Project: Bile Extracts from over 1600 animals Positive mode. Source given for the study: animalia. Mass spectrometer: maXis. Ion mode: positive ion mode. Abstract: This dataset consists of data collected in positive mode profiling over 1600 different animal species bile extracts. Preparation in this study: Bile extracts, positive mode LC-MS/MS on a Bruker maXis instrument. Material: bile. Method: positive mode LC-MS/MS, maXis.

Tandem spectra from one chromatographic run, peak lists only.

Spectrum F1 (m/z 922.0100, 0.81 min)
```text
130.077 / 26
132.075 / 23
146.054 / 26
203.021 / 22
212.093 / 27
234.095 / 24
241.119 / 37
371.235 / 23
462.158 / 24
644.137 / 23
789.898 / 25
789.977 / 33
790.022 / 40
922.015 / 999
```

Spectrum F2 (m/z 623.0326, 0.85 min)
```text
289.946 / 76
331.953 / 125
351.960 / 118
393.970 / 268
395.966 / 75
413.976 / 165
415.973 / 123
455.984 / 175
475.994 / 243
477.992 / 412
540.006 / 999
541.010 / 134
558.019 / 362
623.032 / 882
```

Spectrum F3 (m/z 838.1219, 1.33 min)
```text
117.973 / 42
144.080 / 257
145.086 / 107
168.069 / 36
171.087 / 43
200.071 / 40
217.078 / 117
217.101 / 459
219.081 / 41
300.063 / 50
355.057 / 37
357.027 / 37
622.030 / 999
623.018 / 87
```

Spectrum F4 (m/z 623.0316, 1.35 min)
```text
289.940 / 66
331.955 / 137
351.964 / 89
393.971 / 221
413.976 / 151
415.972 / 158
455.990 / 165
457.984 / 95
475.992 / 215
477.988 / 386
540.006 / 999
541.006 / 123
558.018 / 301
623.031 / 984
```

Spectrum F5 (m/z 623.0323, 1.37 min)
```text
289.943 / 58
331.953 / 137
351.958 / 100
393.971 / 207
413.973 / 136
415.972 / 137
455.987 / 192
457.983 / 68
475.994 / 175
477.988 / 396
540.006 / 999
541.010 / 143
558.016 / 337
623.032 / 898
```

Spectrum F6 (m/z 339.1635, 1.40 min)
```text
115.051 / 125
132.074 / 87
138.065 / 101
182.120 / 79
184.013 / 75
184.071 / 999
185.077 / 138
186.089 / 78
190.082 / 85
218.100 / 75
224.082 / 79
240.126 / 79
259.084 / 94
265.143 / 115
```

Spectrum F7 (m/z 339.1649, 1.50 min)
```text
115.051 / 190
138.068 / 57
139.081 / 69
140.037 / 49
140.083 / 54
156.071 / 67
178.080 / 54
184.072 / 999
185.076 / 129
186.090 / 78
189.101 / 46
198.096 / 47
294.191 / 51
337.151 / 55
```

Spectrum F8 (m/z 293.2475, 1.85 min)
```text
99.083 / 88
149.081 / 81
161.023 / 103
161.134 / 89
173.103 / 86
185.105 / 74
201.137 / 69
216.125 / 210
229.142 / 172
231.102 / 79
260.117 / 90
263.244 / 75
275.138 / 999
276.139 / 92
```

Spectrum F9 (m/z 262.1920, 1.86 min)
```text
108.084 / 28
110.074 / 26
134.097 / 26
157.084 / 41
169.085 / 28
175.084 / 29
188.080 / 29
189.133 / 39
190.148 / 111
190.957 / 28
201.100 / 26
203.064 / 29
217.099 / 38
262.192 / 999
```

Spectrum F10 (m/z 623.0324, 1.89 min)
```text
289.941 / 73
290.931 / 57
331.955 / 154
351.957 / 110
393.969 / 254
413.977 / 143
415.971 / 161
455.989 / 168
475.995 / 222
477.989 / 384
540.006 / 999
541.012 / 147
558.018 / 324
623.031 / 877
```

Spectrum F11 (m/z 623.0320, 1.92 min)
```text
289.942 / 62
331.953 / 107
351.960 / 88
393.971 / 235
413.978 / 164
415.973 / 153
455.989 / 217
475.994 / 216
477.988 / 369
478.986 / 67
540.007 / 999
541.008 / 123
558.017 / 288
623.033 / 885
```

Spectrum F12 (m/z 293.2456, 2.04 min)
```text
95.059 / 60
140.074 / 63
147.112 / 59
156.035 / 75
187.123 / 102
216.120 / 75
220.114 / 57
229.110 / 150
229.137 / 168
231.081 / 63
247.088 / 96
247.143 / 79
275.138 / 999
276.145 / 160
```

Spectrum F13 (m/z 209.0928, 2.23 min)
```text
103.056 / 333
110.081 / 44
120.080 / 999
121.083 / 137
143.053 / 45
149.050 / 42
151.129 / 37
153.026 / 39
154.080 / 71
164.074 / 54
165.129 / 39
166.085 / 43
175.124 / 48
193.132 / 69
```

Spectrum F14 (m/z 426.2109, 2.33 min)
```text
110.062 / 113
130.092 / 157
136.075 / 154
147.114 / 293
172.066 / 120
181.070 / 147
197.130 / 117
199.071 / 257
217.083 / 679
226.150 / 145
237.124 / 257
244.166 / 999
245.066 / 120
265.121 / 140
```

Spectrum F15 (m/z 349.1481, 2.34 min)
```text
110.070 / 281
111.079 / 94
114.064 / 151
123.105 / 87
152.072 / 999
153.077 / 138
154.052 / 79
156.077 / 246
157.080 / 112
194.076 / 99
202.116 / 81
240.088 / 79
303.128 / 109
309.083 / 71
```

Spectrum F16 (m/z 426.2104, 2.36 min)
```text
129.102 / 90
136.073 / 265
147.114 / 230
181.065 / 164
199.075 / 207
200.049 / 104
217.080 / 502
237.122 / 424
244.166 / 999
245.075 / 253
245.169 / 132
265.117 / 211
328.116 / 91
343.223 / 105
```

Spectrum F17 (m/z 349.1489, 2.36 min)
```text
110.070 / 352
114.066 / 64
120.079 / 70
152.039 / 82
152.071 / 999
153.068 / 129
156.074 / 122
182.087 / 66
187.077 / 68
194.081 / 315
197.130 / 58
216.103 / 61
275.133 / 86
347.219 / 59
```

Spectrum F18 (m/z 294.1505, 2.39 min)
```text
134.062 / 56
187.121 / 38
216.125 / 154
229.135 / 279
230.128 / 50
232.125 / 37
247.142 / 78
260.114 / 53
275.138 / 999
276.145 / 121
```

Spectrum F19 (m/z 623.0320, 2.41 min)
```text
289.943 / 76
331.956 / 126
351.961 / 78
393.969 / 209
413.976 / 126
415.971 / 130
455.986 / 180
475.996 / 217
477.992 / 399
478.977 / 62
540.006 / 999
541.007 / 130
558.019 / 322
623.033 / 907
```

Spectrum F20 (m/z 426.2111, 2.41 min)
```text
129.101 / 115
136.077 / 260
147.113 / 184
181.060 / 272
199.071 / 117
217.082 / 596
226.155 / 199
237.121 / 376
244.121 / 109
244.166 / 999
245.073 / 146
245.169 / 210
265.115 / 214
328.110 / 158
```

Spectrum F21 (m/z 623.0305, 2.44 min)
```text
289.944 / 72
331.953 / 129
351.961 / 108
393.969 / 210
413.976 / 157
415.973 / 144
455.985 / 206
475.995 / 213
477.991 / 397
478.978 / 76
540.006 / 999
541.009 / 122
558.016 / 326
623.032 / 943
```

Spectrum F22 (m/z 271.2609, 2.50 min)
```text
114.065 / 746
120.078 / 575
138.052 / 436
143.074 / 685
150.058 / 583
155.052 / 449
167.008 / 424
185.050 / 473
185.074 / 787
186.077 / 734
206.112 / 999
228.100 / 477
253.095 / 444
271.259 / 746
```

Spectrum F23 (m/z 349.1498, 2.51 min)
```text
110.073 / 207
114.066 / 56
138.081 / 44
152.026 / 95
152.070 / 999
153.076 / 53
156.076 / 155
159.070 / 55
164.071 / 43
194.073 / 114
197.109 / 47
202.127 / 58
217.061 / 69
245.084 / 50
```

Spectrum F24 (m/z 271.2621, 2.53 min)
```text
139.045 / 518
150.062 / 447
155.984 / 425
157.070 / 477
172.031 / 421
172.072 / 462
196.062 / 999
213.068 / 443
214.112 / 451
228.114 / 500
229.122 / 559
255.128 / 421
269.148 / 835
271.259 / 406
```

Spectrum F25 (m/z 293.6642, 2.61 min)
```text
95.084 / 30
141.066 / 39
147.113 / 46
155.083 / 51
159.082 / 56
166.091 / 40
216.126 / 55
229.131 / 127
247.145 / 52
275.138 / 999
276.136 / 165
```

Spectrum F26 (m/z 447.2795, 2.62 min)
```text
156.012 / 55
169.077 / 999
170.080 / 82
187.109 / 41
187.144 / 335
204.047 / 66
215.142 / 119
217.082 / 37
233.142 / 33
243.114 / 32
279.088 / 139
280.095 / 35
```

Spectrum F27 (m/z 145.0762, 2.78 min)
```text
105.048 / 54
113.041 / 49
117.050 / 55
122.018 / 87
128.047 / 716
129.034 / 112
129.054 / 130
140.145 / 60
145.074 / 999
```

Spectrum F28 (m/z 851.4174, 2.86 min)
```text
147.109 / 119
204.078 / 120
244.165 / 999
265.108 / 110
301.193 / 116
328.113 / 339
343.235 / 229
346.069 / 119
346.118 / 308
364.187 / 103
491.182 / 167
509.173 / 207
808.013 / 136
851.419 / 445
```

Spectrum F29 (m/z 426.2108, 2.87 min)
```text
129.102 / 109
130.087 / 107
136.076 / 402
147.113 / 333
181.060 / 266
215.139 / 119
217.084 / 569
226.153 / 193
237.124 / 446
244.166 / 999
245.077 / 187
245.165 / 170
265.118 / 188
328.112 / 131
```

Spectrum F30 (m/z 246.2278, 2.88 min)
```text
110.071 / 312
112.111 / 999
117.056 / 116
129.141 / 335
140.105 / 107
146.062 / 248
154.070 / 146
155.114 / 165
178.132 / 107
185.069 / 153
192.133 / 116
195.089 / 106
210.150 / 148
221.116 / 121
```

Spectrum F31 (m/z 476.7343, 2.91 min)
```text
136.075 / 95
171.084 / 147
189.091 / 102
217.080 / 146
221.103 / 125
231.094 / 81
241.123 / 92
244.164 / 222
245.071 / 116
249.104 / 100
270.183 / 999
271.191 / 330
440.253 / 95
474.253 / 144
```

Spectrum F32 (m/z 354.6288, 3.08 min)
```text
114.062 / 145
129.102 / 406
154.086 / 115
156.004 / 139
180.997 / 138
197.105 / 110
215.139 / 999
216.140 / 126
222.114 / 124
225.092 / 186
240.129 / 141
241.098 / 143
241.133 / 329
351.205 / 139
```

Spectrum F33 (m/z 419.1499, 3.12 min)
```text
102.053 / 111
105.980 / 82
129.101 / 695
181.062 / 110
215.099 / 82
215.139 / 999
216.144 / 127
240.135 / 294
247.020 / 250
270.178 / 70
296.130 / 106
320.018 / 117
321.134 / 86
343.237 / 173
```

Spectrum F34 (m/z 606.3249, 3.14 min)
```text
110.073 / 41
114.070 / 68
136.077 / 39
204.130 / 30
213.124 / 34
216.099 / 49
384.285 / 42
430.294 / 983
431.298 / 349
432.299 / 76
589.319 / 33
590.329 / 31
604.302 / 76
606.329 / 999
```

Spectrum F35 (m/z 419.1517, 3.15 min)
```text
110.071 / 171
114.067 / 189
129.100 / 635
146.983 / 133
215.138 / 999
240.133 / 581
247.015 / 356
258.135 / 115
261.136 / 155
267.169 / 132
303.133 / 124
320.017 / 130
321.146 / 204
417.235 / 181
```

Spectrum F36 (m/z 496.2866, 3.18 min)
```text
207.119 / 294
221.136 / 300
289.192 / 374
319.204 / 999
321.213 / 293
331.205 / 362
337.214 / 554
349.214 / 952
355.223 / 444
365.209 / 305
367.228 / 571
385.235 / 327
430.254 / 367
458.251 / 868
```

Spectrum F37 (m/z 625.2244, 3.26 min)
```text
297.146 / 43
379.190 / 73
393.969 / 60
455.989 / 43
473.240 / 216
474.237 / 57
475.993 / 46
477.993 / 60
540.003 / 162
541.008 / 56
558.017 / 55
622.029 / 999
623.032 / 385
625.220 / 84
```

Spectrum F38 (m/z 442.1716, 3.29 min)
```text
120.079 / 69
158.087 / 48
185.070 / 393
187.083 / 45
195.053 / 113
213.066 / 999
214.070 / 141
224.079 / 65
250.099 / 265
252.077 / 183
268.107 / 704
269.107 / 127
278.093 / 80
382.208 / 45
```

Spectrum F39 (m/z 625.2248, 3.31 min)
```text
297.148 / 67
379.192 / 51
393.971 / 46
455.230 / 50
473.240 / 224
474.241 / 66
475.992 / 51
477.989 / 77
540.007 / 162
541.014 / 56
558.016 / 58
622.030 / 999
623.032 / 397
625.223 / 106
```

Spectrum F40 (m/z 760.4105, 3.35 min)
```text
157.133 / 928
185.128 / 999
245.077 / 359
298.143 / 344
314.101 / 704
314.175 / 312
332.103 / 541
381.178 / 305
399.192 / 315
427.179 / 327
429.199 / 373
498.215 / 547
516.231 / 930
611.300 / 294
```

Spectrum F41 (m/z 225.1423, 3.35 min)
```text
109.066 / 98
110.074 / 166
125.081 / 109
126.087 / 95
130.064 / 105
152.072 / 95
166.081 / 179
182.088 / 96
184.087 / 384
185.071 / 436
193.103 / 91
210.068 / 999
223.146 / 119
223.173 / 99
```

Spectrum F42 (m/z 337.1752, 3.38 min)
```text
124.078 / 128
136.076 / 425
164.070 / 999
165.078 / 119
180.082 / 98
182.086 / 237
183.098 / 108
203.080 / 253
217.108 / 403
257.109 / 113
261.096 / 278
262.104 / 136
275.103 / 107
303.110 / 203
```

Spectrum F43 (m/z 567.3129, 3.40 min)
```text
116.071 / 303
197.133 / 168
226.083 / 584
229.158 / 249
243.137 / 135
257.111 / 134
294.142 / 322
303.130 / 140
311.169 / 999
312.179 / 339
339.167 / 800
340.173 / 147
424.253 / 176
565.350 / 451
```

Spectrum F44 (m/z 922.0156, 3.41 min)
```text
136.076 / 26
186.069 / 21
193.102 / 21
199.100 / 21
285.120 / 31
301.109 / 19
303.104 / 20
303.136 / 81
400.230 / 28
476.279 / 22
478.278 / 26
573.232 / 20
790.011 / 28
922.013 / 999
```

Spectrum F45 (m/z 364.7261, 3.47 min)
```text
110.075 / 148
120.080 / 254
158.090 / 186
175.119 / 999
183.150 / 497
217.136 / 931
219.148 / 270
245.128 / 657
246.133 / 144
247.140 / 224
255.109 / 151
257.159 / 385
274.187 / 262
344.196 / 157
```

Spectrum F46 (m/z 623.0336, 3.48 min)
```text
257.127 / 555
303.133 / 489
331.954 / 126
351.960 / 90
393.971 / 209
413.974 / 143
415.969 / 147
455.987 / 188
475.994 / 233
477.991 / 417
540.006 / 999
541.010 / 127
558.018 / 363
623.032 / 942
```

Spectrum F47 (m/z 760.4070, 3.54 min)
```text
157.133 / 986
185.129 / 999
298.138 / 265
314.096 / 715
314.168 / 325
332.109 / 617
385.129 / 266
427.179 / 341
429.198 / 377
445.192 / 269
498.219 / 661
516.230 / 686
611.305 / 284
629.313 / 283
```

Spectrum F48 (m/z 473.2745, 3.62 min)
```text
183.149 / 281
211.143 / 223
239.110 / 148
263.138 / 999
264.142 / 166
319.202 / 244
337.216 / 166
347.197 / 708
360.191 / 550
365.209 / 325
383.223 / 166
422.232 / 159
440.239 / 420
458.255 / 366
```

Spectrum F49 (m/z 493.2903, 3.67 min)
```text
227.144 / 223
319.203 / 294
337.216 / 265
347.199 / 999
348.206 / 291
365.210 / 434
367.225 / 207
422.232 / 254
440.240 / 739
441.242 / 214
442.253 / 246
458.252 / 824
459.253 / 216
460.265 / 209
```

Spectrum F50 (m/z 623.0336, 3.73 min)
```text
289.942 / 65
331.954 / 105
351.962 / 85
393.968 / 201
413.977 / 141
415.971 / 142
455.987 / 195
457.982 / 60
475.993 / 212
477.989 / 383
540.006 / 999
541.009 / 124
558.018 / 334
623.032 / 988
```

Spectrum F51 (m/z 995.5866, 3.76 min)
```text
335.236 / 509
336.240 / 129
410.267 / 806
411.269 / 229
428.276 / 999
429.280 / 287
446.289 / 391
460.251 / 149
464.300 / 236
478.260 / 280
482.309 / 255
496.272 / 399
497.275 / 141
514.282 / 190
```

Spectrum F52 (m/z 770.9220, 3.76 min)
```text
335.236 / 182
336.240 / 46
353.247 / 67
460.250 / 273
461.254 / 77
478.261 / 508
479.264 / 155
480.261 / 48
496.271 / 999
497.275 / 286
498.273 / 91
514.281 / 479
515.284 / 145
516.283 / 44
```

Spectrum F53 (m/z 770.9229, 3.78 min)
```text
335.236 / 174
336.239 / 54
353.246 / 67
460.250 / 284
461.254 / 84
478.261 / 513
479.264 / 156
480.262 / 48
496.271 / 999
497.276 / 288
498.272 / 87
514.282 / 487
515.286 / 142
516.284 / 46
```

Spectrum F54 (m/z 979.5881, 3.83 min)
```text
335.237 / 257
353.247 / 179
412.283 / 727
413.288 / 225
428.279 / 515
430.293 / 629
446.289 / 375
460.252 / 315
464.299 / 528
478.261 / 613
479.264 / 188
496.272 / 999
497.275 / 305
514.282 / 476
```

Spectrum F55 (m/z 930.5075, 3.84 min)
```text
335.236 / 299
353.247 / 145
412.285 / 101
428.279 / 159
460.251 / 384
461.255 / 108
464.299 / 216
478.261 / 643
479.265 / 210
496.272 / 999
497.275 / 289
498.273 / 86
514.282 / 430
515.285 / 119
```

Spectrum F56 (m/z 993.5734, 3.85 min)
```text
335.236 / 201
426.262 / 156
444.273 / 479
445.277 / 137
460.253 / 365
462.283 / 476
478.261 / 621
479.265 / 183
480.293 / 643
481.297 / 182
496.272 / 999
497.275 / 298
514.282 / 417
515.286 / 133
```

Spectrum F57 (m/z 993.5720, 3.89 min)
```text
335.234 / 209
426.263 / 167
444.274 / 812
445.276 / 207
460.257 / 397
462.283 / 560
463.286 / 133
478.262 / 548
479.265 / 159
480.295 / 999
481.298 / 274
496.272 / 781
497.274 / 207
514.282 / 336
```

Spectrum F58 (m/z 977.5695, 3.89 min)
```text
335.238 / 228
353.243 / 127
412.283 / 134
428.277 / 148
444.272 / 119
446.280 / 169
460.254 / 305
464.298 / 134
478.261 / 623
479.262 / 166
496.271 / 999
497.273 / 306
514.284 / 467
515.288 / 166
```

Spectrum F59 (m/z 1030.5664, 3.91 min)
```text
460.251 / 84
478.262 / 238
479.265 / 75
480.264 / 30
496.272 / 857
497.275 / 272
498.274 / 90
514.283 / 999
515.286 / 324
516.284 / 102
1027.561 / 386
1028.566 / 267
1030.568 / 47
```

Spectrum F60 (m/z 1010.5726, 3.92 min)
```text
460.264 / 254
462.285 / 180
478.268 / 310
480.294 / 375
481.300 / 94
496.272 / 880
497.278 / 273
498.277 / 114
514.283 / 999
515.286 / 316
516.288 / 90
592.398 / 117
993.575 / 224
994.580 / 125
```

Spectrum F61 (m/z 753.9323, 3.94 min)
```text
335.236 / 345
353.248 / 127
410.270 / 318
428.280 / 366
446.290 / 219
460.249 / 271
464.301 / 216
478.260 / 570
479.265 / 188
482.310 / 164
496.271 / 999
497.277 / 283
514.282 / 396
515.282 / 137
```

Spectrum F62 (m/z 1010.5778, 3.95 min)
```text
428.279 / 177
446.288 / 225
464.296 / 329
478.261 / 217
480.292 / 139
482.310 / 537
483.318 / 155
496.272 / 787
497.275 / 244
514.283 / 999
515.284 / 255
592.395 / 371
593.400 / 164
995.591 / 143
```

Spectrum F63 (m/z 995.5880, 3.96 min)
```text
335.236 / 402
410.267 / 527
428.278 / 682
429.282 / 266
444.272 / 199
446.287 / 544
460.254 / 264
462.282 / 329
464.299 / 369
478.263 / 518
482.309 / 306
496.272 / 999
497.274 / 291
514.283 / 535
```

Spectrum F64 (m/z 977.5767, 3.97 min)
```text
335.238 / 407
410.271 / 351
412.281 / 229
428.278 / 471
430.291 / 261
444.273 / 330
446.287 / 356
460.254 / 248
462.284 / 322
478.262 / 591
479.265 / 214
496.273 / 999
497.277 / 278
514.281 / 479
```

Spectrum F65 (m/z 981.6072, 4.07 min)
```text
337.251 / 209
412.283 / 358
413.286 / 104
430.294 / 231
431.296 / 64
448.304 / 102
462.265 / 999
463.270 / 293
464.269 / 89
466.314 / 111
480.276 / 368
481.280 / 107
498.286 / 203
516.298 / 63
```

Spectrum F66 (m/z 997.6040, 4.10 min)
```text
335.236 / 123
337.251 / 145
410.267 / 307
428.277 / 489
429.281 / 149
446.288 / 438
447.292 / 129
462.268 / 999
463.271 / 303
464.296 / 415
480.278 / 396
481.280 / 122
482.307 / 321
498.286 / 203
```

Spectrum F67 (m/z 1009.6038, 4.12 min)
```text
337.251 / 124
428.279 / 119
440.279 / 118
446.289 / 135
458.288 / 259
462.266 / 837
463.270 / 244
476.299 / 859
477.303 / 268
480.277 / 374
481.278 / 120
494.310 / 999
495.314 / 300
498.287 / 247
```

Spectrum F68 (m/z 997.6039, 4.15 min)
```text
335.236 / 281
410.268 / 565
411.270 / 149
428.279 / 999
429.282 / 299
446.289 / 625
447.291 / 190
462.267 / 950
463.271 / 278
464.297 / 429
480.280 / 474
482.309 / 587
483.314 / 175
498.286 / 260
```

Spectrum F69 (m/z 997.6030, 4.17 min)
```text
335.237 / 418
410.268 / 696
411.272 / 197
428.279 / 838
429.282 / 265
446.288 / 568
447.291 / 174
462.268 / 999
463.272 / 324
464.296 / 446
480.281 / 468
482.308 / 595
483.314 / 161
498.287 / 250
```

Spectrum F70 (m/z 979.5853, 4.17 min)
```text
337.251 / 159
412.284 / 132
428.252 / 78
428.274 / 83
430.292 / 90
444.273 / 94
446.289 / 132
462.266 / 999
463.270 / 275
464.268 / 135
480.276 / 320
481.280 / 92
498.288 / 176
499.290 / 53
```

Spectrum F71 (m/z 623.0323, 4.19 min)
```text
289.942 / 56
331.950 / 98
351.960 / 81
393.970 / 213
413.978 / 134
415.971 / 164
455.988 / 208
457.981 / 65
475.994 / 213
477.988 / 340
540.005 / 999
541.011 / 99
558.016 / 326
623.032 / 974
```

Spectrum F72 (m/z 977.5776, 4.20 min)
```text
337.251 / 148
338.255 / 36
426.262 / 31
444.273 / 189
445.276 / 50
446.286 / 37
462.266 / 999
463.270 / 284
464.268 / 79
480.276 / 332
481.279 / 91
498.286 / 177
499.291 / 49
516.298 / 63
```

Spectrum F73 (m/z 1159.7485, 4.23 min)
```text
428.280 / 58
446.289 / 374
447.293 / 110
464.300 / 999
465.304 / 299
466.307 / 55
927.597 / 692
928.600 / 410
929.604 / 140
930.606 / 34
```

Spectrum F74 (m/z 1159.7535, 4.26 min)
```text
428.278 / 53
446.291 / 360
447.296 / 112
464.301 / 999
465.305 / 303
466.308 / 48
927.599 / 666
928.603 / 369
929.608 / 132
930.611 / 30
```

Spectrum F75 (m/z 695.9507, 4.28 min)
```text
317.225 / 61
335.236 / 380
336.240 / 101
353.246 / 99
371.258 / 39
410.269 / 313
411.272 / 95
428.278 / 510
429.281 / 145
446.289 / 999
447.292 / 293
448.296 / 48
464.300 / 406
465.305 / 129
```

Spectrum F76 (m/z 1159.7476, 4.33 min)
```text
428.278 / 61
446.289 / 368
447.293 / 110
464.299 / 999
465.302 / 284
466.306 / 55
927.595 / 789
928.598 / 456
929.601 / 156
930.606 / 39
```

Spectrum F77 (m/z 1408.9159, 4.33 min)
```text
446.289 / 246
447.292 / 76
464.299 / 999
465.302 / 285
481.325 / 234
482.312 / 233
483.316 / 65
486.282 / 211
927.595 / 874
928.599 / 506
929.601 / 171
944.620 / 60
945.614 / 66
949.577 / 124
```

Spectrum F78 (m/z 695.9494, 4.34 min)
```text
227.143 / 39
317.224 / 61
335.235 / 389
336.240 / 105
353.246 / 99
410.267 / 321
411.271 / 97
428.277 / 526
429.282 / 154
446.288 / 999
447.292 / 295
448.295 / 47
464.298 / 405
465.302 / 126
```

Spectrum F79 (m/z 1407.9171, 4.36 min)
```text
446.289 / 217
447.294 / 61
464.299 / 999
465.303 / 292
466.305 / 53
481.325 / 216
482.324 / 74
486.281 / 170
927.594 / 838
928.598 / 521
929.601 / 166
944.619 / 48
949.575 / 100
950.585 / 42
```

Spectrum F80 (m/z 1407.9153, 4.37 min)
```text
428.279 / 43
446.289 / 236
447.292 / 64
464.299 / 999
465.303 / 290
466.306 / 46
481.326 / 201
482.320 / 84
486.282 / 159
927.596 / 759
928.599 / 462
929.602 / 152
944.621 / 41
949.578 / 92
```

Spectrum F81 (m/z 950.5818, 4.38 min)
```text
428.279 / 55
429.280 / 37
430.291 / 51
446.289 / 115
447.292 / 87
448.297 / 60
464.299 / 79
465.302 / 77
466.305 / 54
486.281 / 999
487.285 / 288
488.290 / 88
```

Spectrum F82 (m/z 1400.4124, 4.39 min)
```text
430.294 / 124
446.289 / 186
448.302 / 175
464.299 / 790
465.303 / 279
466.310 / 136
486.280 / 152
927.597 / 999
928.599 / 608
929.609 / 495
930.612 / 310
931.619 / 217
932.625 / 120
949.575 / 169
```

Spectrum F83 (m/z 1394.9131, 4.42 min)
```text
410.267 / 125
428.278 / 160
429.281 / 56
430.292 / 73
446.288 / 321
447.292 / 112
448.301 / 69
464.299 / 999
465.302 / 353
466.307 / 78
927.595 / 530
928.598 / 400
929.604 / 239
930.609 / 98
```

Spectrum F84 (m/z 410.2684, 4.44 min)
```text
157.100 / 355
183.117 / 600
199.149 / 634
209.133 / 999
211.144 / 455
223.149 / 456
225.163 / 364
227.141 / 830
235.150 / 717
253.162 / 514
291.210 / 404
317.225 / 952
318.232 / 341
335.237 / 942
```

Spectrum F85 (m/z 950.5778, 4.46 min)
```text
335.237 / 46
410.268 / 53
428.278 / 88
429.282 / 53
430.289 / 32
446.289 / 152
447.292 / 85
448.295 / 38
464.298 / 111
465.302 / 77
466.305 / 40
486.282 / 999
487.285 / 290
488.288 / 53
```

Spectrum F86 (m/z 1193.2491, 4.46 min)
```text
410.264 / 42
428.279 / 89
446.289 / 337
447.292 / 108
464.299 / 999
465.301 / 295
466.305 / 67
914.634 / 34
927.594 / 343
928.601 / 200
929.602 / 81
994.593 / 59
995.592 / 33
996.600 / 38
```

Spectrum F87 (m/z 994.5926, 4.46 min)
```text
335.236 / 273
336.238 / 64
353.248 / 63
410.267 / 310
411.272 / 99
414.299 / 291
415.304 / 76
428.279 / 538
429.279 / 167
446.288 / 999
447.291 / 279
448.298 / 67
464.299 / 604
465.301 / 162
```

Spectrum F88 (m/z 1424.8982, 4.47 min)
```text
428.278 / 50
446.289 / 222
447.293 / 68
464.299 / 999
465.303 / 300
466.305 / 57
927.595 / 828
928.597 / 512
929.599 / 171
930.607 / 50
961.560 / 51
993.574 / 60
994.589 / 53
996.603 / 68
```

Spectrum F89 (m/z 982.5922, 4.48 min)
```text
317.226 / 40
335.236 / 353
336.239 / 106
353.246 / 68
410.267 / 405
411.270 / 123
428.278 / 705
429.282 / 200
430.290 / 38
446.288 / 999
447.292 / 312
448.295 / 55
464.298 / 690
465.301 / 189
```

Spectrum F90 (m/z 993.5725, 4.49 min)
```text
335.236 / 348
410.268 / 411
411.268 / 96
414.299 / 896
415.304 / 229
428.278 / 659
429.282 / 179
432.310 / 270
433.314 / 84
446.289 / 999
447.293 / 287
450.319 / 131
464.299 / 646
465.302 / 179
```

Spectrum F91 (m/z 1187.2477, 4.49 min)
```text
410.268 / 45
428.280 / 92
446.289 / 345
447.293 / 88
464.299 / 999
465.303 / 289
466.305 / 47
902.638 / 68
903.644 / 46
927.596 / 333
928.598 / 184
929.604 / 67
982.595 / 71
983.599 / 45
```
